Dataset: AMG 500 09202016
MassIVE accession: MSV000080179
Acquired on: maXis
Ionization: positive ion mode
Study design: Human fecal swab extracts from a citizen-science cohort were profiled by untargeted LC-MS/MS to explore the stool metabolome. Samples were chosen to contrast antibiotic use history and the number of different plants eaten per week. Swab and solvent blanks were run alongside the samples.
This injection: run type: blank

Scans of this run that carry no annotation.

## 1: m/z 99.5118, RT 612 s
74.9361 (2), 78.9986 (1), 87.0046 (2), 88.0035 (17), 89.0019 (4), 92.9478 (3), 96.0069 (1), 97.0090 (100), 98.0060 (15)

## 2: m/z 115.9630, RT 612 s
74.9367 (50), 75.9415 (1), 91.9996 (4), 92.9474 (59), 93.9558 (1), 97.9514 (1), 101.0021 (1), 102.9421 (8), 104.9540 (1), 110.9569 (16), 112.9547 (1), 115.9630 (100)

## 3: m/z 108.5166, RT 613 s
86.0064 (10), 88.0034 (8), 88.0226 (14), 88.9998 (14), 89.9492 (9), 90.0451 (9), 90.8777 (8), 95.0108 (27), 96.0113 (10), 97.0096 (68), 97.9479 (11), 98.0127 (100), 106.0139 (97), 107.0146 (34)

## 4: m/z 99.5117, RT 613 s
78.9993 (3), 87.0034 (3), 88.0039 (17), 89.0023 (3), 92.9460 (2), 96.0099 (5), 97.0090 (100), 98.0063 (17)

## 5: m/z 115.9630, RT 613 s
74.9371 (59), 77.9403 (1), 90.9463 (3), 91.9997 (3), 92.9470 (65), 92.9984 (2), 101.0038 (2), 102.9430 (5), 104.0063 (1), 104.9507 (1), 109.9567 (2), 110.9582 (20), 113.0360 (1), 115.9627 (100)

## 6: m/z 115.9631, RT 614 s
74.9368 (58), 75.9450 (2), 76.9316 (2), 90.9474 (5), 91.9477 (2), 92.0013 (5), 92.9471 (52), 92.9992 (4), 101.0048 (4), 102.9421 (7), 109.9589 (2), 110.9585 (26), 111.9514 (2), 115.9630 (100)

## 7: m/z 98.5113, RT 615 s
77.9979 (1), 86.0061 (4), 87.0036 (76), 88.0041 (6), 90.9467 (2), 95.0114 (5), 96.0086 (100), 97.0092 (33)

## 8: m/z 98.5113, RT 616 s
77.9975 (3), 86.0063 (5), 87.0035 (74), 88.0043 (4), 90.9464 (4), 95.0112 (4), 96.0085 (100), 97.0091 (12)

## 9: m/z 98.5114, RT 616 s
77.9985 (5), 86.0060 (5), 87.0037 (73), 88.0045 (1), 90.9468 (3), 95.0104 (5), 96.0086 (100), 97.0089 (7)

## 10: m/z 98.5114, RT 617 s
77.9990 (4), 86.0056 (3), 87.0036 (80), 87.0496 (1), 90.9464 (4), 95.0115 (3), 96.0088 (100), 97.0094 (6)

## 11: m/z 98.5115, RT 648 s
74.9512 (5), 79.0191 (3), 87.0034 (89), 87.0684 (6), 88.0058 (12), 90.9448 (6), 95.0107 (6), 96.0073 (100), 97.0109 (7)

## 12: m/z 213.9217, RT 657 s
84.9574 (61), 126.9704 (17), 131.9306 (12), 149.9384 (14), 167.9551 (13), 168.9264 (22), 172.9580 (17), 185.9722 (29), 188.9204 (12), 190.9833 (15), 201.9192 (12), 203.9370 (33), 204.9456 (16), 213.9205 (100)

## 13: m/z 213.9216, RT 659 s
84.9584 (32), 125.9857 (14), 143.9979 (24), 149.9391 (12), 151.9195 (11), 167.0151 (26), 168.9273 (45), 184.9321 (13), 186.9330 (23), 190.9595 (12), 195.9080 (16), 201.9276 (22), 203.9408 (17), 213.9215 (100)

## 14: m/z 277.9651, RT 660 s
179.8815 (7), 179.9278 (10), 191.8821 (9), 195.9130 (13), 201.9234 (13), 203.9403 (23), 204.9434 (9), 213.9222 (100), 219.9371 (11), 231.9341 (69), 233.9289 (8), 236.9407 (17), 253.8853 (11), 254.9475 (19)

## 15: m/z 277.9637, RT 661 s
128.0500 (10), 161.9140 (10), 169.9312 (31), 177.8649 (10), 183.9030 (10), 201.9201 (15), 203.9369 (46), 204.9467 (19), 213.9203 (83), 219.9333 (13), 231.9322 (100), 236.9349 (19), 253.8818 (12), 254.9505 (13)

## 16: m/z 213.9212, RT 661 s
84.9587 (44), 90.9013 (17), 93.0682 (12), 120.9800 (20), 125.9811 (18), 132.9568 (11), 143.9962 (21), 162.0057 (20), 169.9366 (11), 173.0835 (12), 186.9370 (21), 190.9895 (23), 203.9382 (31), 213.9228 (100)

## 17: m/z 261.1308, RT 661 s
146.9731 (7), 158.1108 (9), 175.9616 (11), 179.8974 (8), 213.8772 (11), 224.9189 (12), 225.9055 (13), 228.9156 (10), 231.8958 (7), 237.9428 (6), 238.9644 (4), 255.9181 (8), 258.0131 (5), 261.1316 (100)

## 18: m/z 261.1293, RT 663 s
126.9854 (12), 146.9028 (11), 152.1561 (8), 163.8821 (13), 168.9248 (11), 203.9756 (7), 224.9481 (11), 226.8953 (9), 236.8692 (11), 254.8971 (12), 255.9184 (10), 261.1288 (100)

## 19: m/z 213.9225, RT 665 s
84.9596 (11), 136.9311 (9), 149.9413 (11), 151.9350 (15), 155.1078 (19), 160.9100 (11), 169.9289 (29), 179.9241 (10), 183.9140 (10), 200.9267 (12), 201.9273 (31), 203.9232 (28), 204.9475 (19), 213.9211 (100)

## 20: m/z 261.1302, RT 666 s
74.9545 (9), 105.9352 (10), 136.9512 (8), 192.1138 (8), 194.0004 (9), 203.9371 (6), 208.8936 (13), 219.9700 (14), 233.0694 (8), 235.9512 (10), 237.9002 (6), 247.9479 (11), 255.9094 (12), 261.1307 (100)

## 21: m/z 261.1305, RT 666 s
109.1003 (9), 118.9389 (10), 145.9697 (11), 151.0300 (10), 151.9448 (12), 158.9802 (9), 183.0880 (24), 202.9030 (16), 204.9383 (10), 205.9236 (13), 237.0025 (15), 247.9617 (12), 254.9735 (13), 261.1302 (100)

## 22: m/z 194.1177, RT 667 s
87.0472 (27), 107.9605 (16), 109.9642 (17), 133.0832 (20), 135.0393 (50), 140.9458 (15), 151.9387 (17), 152.9784 (15), 155.9726 (14), 170.9553 (17), 171.9551 (15), 175.9725 (15), 186.9366 (15), 194.1157 (100)

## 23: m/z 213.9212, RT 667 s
89.0580 (27), 131.9272 (28), 143.9958 (32), 149.9361 (47), 162.0032 (28), 167.9125 (53), 168.9227 (53), 169.9235 (43), 177.9071 (35), 186.9356 (28), 197.9347 (31), 203.9369 (37), 204.9489 (79), 213.9240 (100)

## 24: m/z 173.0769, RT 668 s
80.9948 (34), 85.9431 (26), 87.0448 (34), 98.9998 (30), 110.1019 (23), 122.0216 (95), 126.9718 (16), 130.9656 (59), 142.9512 (25), 144.9324 (18), 148.9760 (100), 149.9419 (95), 150.0135 (74), 163.9749 (16)

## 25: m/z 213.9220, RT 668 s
84.9570 (40), 109.9681 (22), 121.9688 (22), 122.9822 (28), 131.9274 (25), 151.9586 (28), 162.8958 (33), 168.9236 (30), 169.9311 (33), 180.0137 (25), 203.9336 (28), 206.9968 (28), 208.8703 (28), 213.9241 (100)

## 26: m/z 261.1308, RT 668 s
109.0940 (10), 121.1023 (8), 162.9020 (14), 167.0148 (9), 179.9264 (9), 181.9493 (10), 187.0223 (7), 206.9470 (6), 210.0224 (8), 214.9351 (7), 225.8889 (11), 234.0494 (13), 237.8581 (11), 261.1280 (100)

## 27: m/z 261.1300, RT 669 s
143.8802 (9), 148.9543 (11), 154.9356 (11), 170.0235 (9), 187.9705 (12), 190.0159 (9), 211.0971 (9), 218.9190 (14), 220.1476 (11), 224.8872 (10), 249.9147 (10), 253.9688 (9), 259.1122 (15), 261.1289 (100)

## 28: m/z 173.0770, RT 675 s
79.0562 (10), 90.9020 (29), 90.9482 (10), 99.0018 (9), 126.9701 (9), 131.9278 (35), 131.9539 (10), 132.0000 (10), 143.9676 (9), 148.9752 (61), 149.9396 (76), 150.0145 (35), 167.9473 (32), 173.0778 (100)

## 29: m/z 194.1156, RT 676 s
113.9223 (7), 116.9658 (8), 132.0708 (9), 135.0450 (12), 147.0794 (6), 152.9321 (9), 152.9703 (8), 171.9643 (16), 175.0974 (6), 194.1190 (100)

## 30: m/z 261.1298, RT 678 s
113.9643 (9), 133.9738 (11), 152.9237 (5), 187.8579 (9), 198.9401 (12), 205.0464 (9), 244.1876 (4), 259.0799 (7), 259.1017 (13), 261.1292 (100)

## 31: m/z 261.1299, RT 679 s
149.0564 (6), 174.8745 (6), 189.9910 (6), 218.1266 (5), 225.8811 (10), 239.8911 (7), 254.9536 (4), 259.1167 (11), 261.1304 (100)

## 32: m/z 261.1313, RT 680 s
86.0969 (5), 89.9608 (9), 135.0065 (6), 135.8914 (8), 160.9608 (9), 164.0941 (4), 164.1558 (4), 179.9745 (5), 190.0673 (9), 191.9160 (6), 201.1010 (6), 204.9453 (5), 237.8670 (9), 261.1295 (100)

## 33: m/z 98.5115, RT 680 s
84.9992 (5), 86.0078 (7), 87.0029 (100), 87.1086 (4), 88.0027 (5), 90.9495 (12), 95.0106 (6), 96.0080 (93)

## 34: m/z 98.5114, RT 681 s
87.0036 (62), 90.9464 (3), 95.0072 (5), 96.0091 (100), 97.0101 (2)

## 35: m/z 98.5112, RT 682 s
87.0035 (51), 90.9488 (5), 95.0094 (11), 96.0089 (100)

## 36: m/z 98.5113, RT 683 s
87.0040 (49), 87.1085 (3), 90.9479 (7), 90.9637 (10), 96.0087 (100), 97.0099 (7)

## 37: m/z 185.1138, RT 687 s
104.0672 (7), 117.9769 (9), 131.9721 (7), 145.1070 (12), 179.9591 (9), 179.9794 (9), 181.1314 (10), 181.9456 (11), 185.1136 (100)

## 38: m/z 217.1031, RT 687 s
110.9119 (7), 121.0281 (4), 155.9734 (5), 198.1815 (7), 217.1042 (100)

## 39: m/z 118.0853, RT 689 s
95.0177 (11), 118.0861 (100)

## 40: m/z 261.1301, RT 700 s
134.0759 (7), 154.0275 (12), 154.9795 (8), 224.9211 (12), 227.8835 (8), 259.1008 (7), 259.1428 (8), 261.1305 (100)

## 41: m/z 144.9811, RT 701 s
121.9645 (100), 144.9826 (18)

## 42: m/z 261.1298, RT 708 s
95.0456 (13), 157.0795 (11), 160.1263 (10), 219.1404 (10), 226.8931 (8), 242.1368 (10), 259.1173 (17), 261.1301 (100)

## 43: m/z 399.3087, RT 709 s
93.0703 (7), 109.1020 (11), 137.1346 (8), 165.1607 (8), 215.0095 (7), 215.0900 (7), 233.0805 (8), 338.3413 (7), 350.8152 (8), 353.2260 (7), 380.1678 (9), 397.2655 (10), 397.3405 (10), 399.3070 (100)

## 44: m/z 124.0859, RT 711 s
84.0426 (5), 124.0860 (100)

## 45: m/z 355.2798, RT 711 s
128.1018 (8), 140.1088 (5), 141.9253 (6), 165.0926 (8), 182.0992 (8), 196.1240 (6), 216.0212 (7), 227.1309 (8), 249.2294 (8), 312.8209 (7), 319.3041 (12), 336.2997 (13), 353.2319 (15), 355.2794 (100)

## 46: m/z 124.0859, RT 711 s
106.0627 (3), 108.9458 (6), 124.0845 (100)

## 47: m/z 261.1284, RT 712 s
81.0666 (10), 109.0604 (11), 129.0582 (12), 143.9849 (5), 236.8790 (4), 261.1286 (100)

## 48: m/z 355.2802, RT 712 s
84.0852 (10), 105.0650 (11), 110.1099 (14), 166.1576 (10), 271.1261 (12), 293.1667 (11), 294.1457 (12), 318.2827 (10), 333.9785 (10), 336.2548 (15), 336.2957 (13), 337.1948 (10), 352.8828 (9), 355.2796 (100)

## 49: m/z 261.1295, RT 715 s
173.0788 (7), 204.0727 (6), 215.1422 (7), 261.1278 (100)

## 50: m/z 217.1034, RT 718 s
79.0525 (13), 173.0804 (8), 217.1020 (100)

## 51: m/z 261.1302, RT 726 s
176.0699 (14), 201.1118 (19), 208.8886 (12), 261.1274 (100)

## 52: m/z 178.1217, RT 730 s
119.0465 (44), 178.1228 (100)

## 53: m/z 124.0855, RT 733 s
81.0415 (3), 124.0854 (100)

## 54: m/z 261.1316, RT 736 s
210.1874 (12), 219.0466 (5), 259.2610 (6), 259.2823 (6), 261.1286 (100)

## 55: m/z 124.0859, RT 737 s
122.9638 (5), 123.0917 (23), 123.9614 (31), 124.0848 (100)

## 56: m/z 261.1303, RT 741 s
187.1221 (5), 231.8949 (3), 259.1223 (6), 261.1306 (100)

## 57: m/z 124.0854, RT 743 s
107.0486 (12), 124.0852 (100)

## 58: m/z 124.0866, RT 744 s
123.0882 (16), 123.9600 (10), 124.0860 (100), 124.1452 (4)

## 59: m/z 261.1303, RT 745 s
138.0274 (12), 208.8795 (5), 231.9770 (10), 249.9048 (7), 261.1271 (100)

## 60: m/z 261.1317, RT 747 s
133.1012 (10), 174.0809 (7), 175.0758 (11), 200.9904 (15), 208.8691 (12), 208.9879 (7), 249.9063 (9), 259.1166 (7), 261.1313 (100)

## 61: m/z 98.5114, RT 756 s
86.0098 (4), 87.0032 (54), 90.9482 (7), 96.0089 (100), 96.0697 (2), 97.0107 (6)

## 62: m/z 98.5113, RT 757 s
86.9791 (3), 87.0029 (64), 87.0555 (3), 87.0841 (3), 90.9470 (7), 95.0118 (5), 96.0095 (100), 96.9757 (7), 97.0085 (5)

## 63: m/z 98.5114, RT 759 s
77.9973 (4), 86.0039 (7), 87.0032 (59), 90.9466 (11), 95.0117 (5), 96.0084 (100), 97.0094 (6)

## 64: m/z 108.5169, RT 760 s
76.9312 (17), 84.9472 (23), 86.0064 (67), 86.9446 (16), 86.9966 (28), 88.0022 (31), 88.9491 (21), 89.0292 (21), 90.9477 (15), 95.0117 (55), 96.0078 (100), 98.0070 (26), 100.0313 (24), 107.0121 (27)

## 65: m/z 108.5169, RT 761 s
86.9451 (16), 87.0031 (96), 89.9504 (20), 91.0095 (14), 93.9568 (19), 94.0129 (37), 95.0106 (34), 96.0085 (100), 97.0092 (64), 98.0126 (92), 99.9486 (26), 103.8778 (22), 106.0145 (93), 107.0112 (36)

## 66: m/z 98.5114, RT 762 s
74.9521 (3), 86.0040 (6), 87.0030 (80), 88.0039 (26), 90.9446 (5), 96.0086 (99), 97.0091 (100)

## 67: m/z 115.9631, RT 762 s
74.9367 (39), 75.9357 (3), 91.9588 (3), 92.0003 (2), 92.9472 (59), 93.0381 (3), 93.1226 (3), 97.0642 (2), 97.9510 (3), 102.9439 (9), 110.9578 (14), 113.0154 (3), 115.9630 (100)

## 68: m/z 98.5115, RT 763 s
78.0009 (5), 78.9965 (3), 80.0245 (4), 85.9355 (2), 86.0058 (8), 86.9038 (3), 87.0037 (64), 87.1223 (2), 88.0044 (34), 90.9463 (5), 95.0116 (5), 96.0088 (100), 96.8576 (2), 97.0086 (80)

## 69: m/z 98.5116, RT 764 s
74.9356 (3), 77.9986 (5), 86.0061 (4), 87.0042 (55), 87.0746 (2), 88.0037 (16), 90.9477 (6), 90.9890 (2), 92.9457 (1), 95.0116 (4), 95.9705 (1), 96.0089 (100), 96.0950 (2), 97.0088 (79)

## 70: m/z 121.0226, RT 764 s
80.9302 (56), 89.0006 (22), 96.9397 (83), 96.9601 (25), 96.9918 (23), 101.0121 (35), 105.9325 (25), 107.0116 (28), 111.9365 (31), 114.9786 (41), 115.0199 (27), 116.9629 (21), 118.0204 (24), 118.9673 (100)

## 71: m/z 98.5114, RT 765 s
74.9358 (2), 86.0092 (4), 87.0042 (56), 87.0510 (2), 87.1106 (2), 88.0030 (10), 90.9456 (6), 93.0048 (2), 95.0111 (8), 96.0090 (100), 96.9576 (2), 97.0090 (86)

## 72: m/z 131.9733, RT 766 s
88.0007 (9), 88.0122 (9), 90.9503 (13), 97.0157 (8), 103.0135 (12), 107.9404 (15), 109.9386 (8), 113.9636 (53), 114.9603 (8), 115.9592 (8), 118.9681 (9), 121.9656 (26), 125.9631 (15), 131.9740 (100)

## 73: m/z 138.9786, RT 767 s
80.0119 (15), 95.9755 (18), 98.8995 (6), 98.9579 (13), 101.9501 (15), 115.9633 (60), 116.9695 (100), 126.9691 (16), 127.9739 (12), 129.9743 (15), 133.9527 (18), 134.9798 (10), 138.9761 (58)

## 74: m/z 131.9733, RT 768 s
89.9060 (12), 97.0122 (15), 100.9435 (15), 106.0153 (17), 109.9604 (14), 112.9688 (11), 113.9625 (84), 114.9607 (14), 117.1181 (10), 117.9428 (17), 121.9644 (13), 122.0191 (30), 123.9598 (16), 131.9715 (100)

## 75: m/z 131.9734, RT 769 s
74.9376 (11), 81.0689 (11), 85.0048 (11), 89.9388 (14), 91.9462 (10), 97.0105 (10), 107.0123 (12), 112.0252 (11), 113.9636 (84), 121.9549 (12), 122.0173 (24), 125.9614 (22), 126.9271 (13), 131.9737 (100)
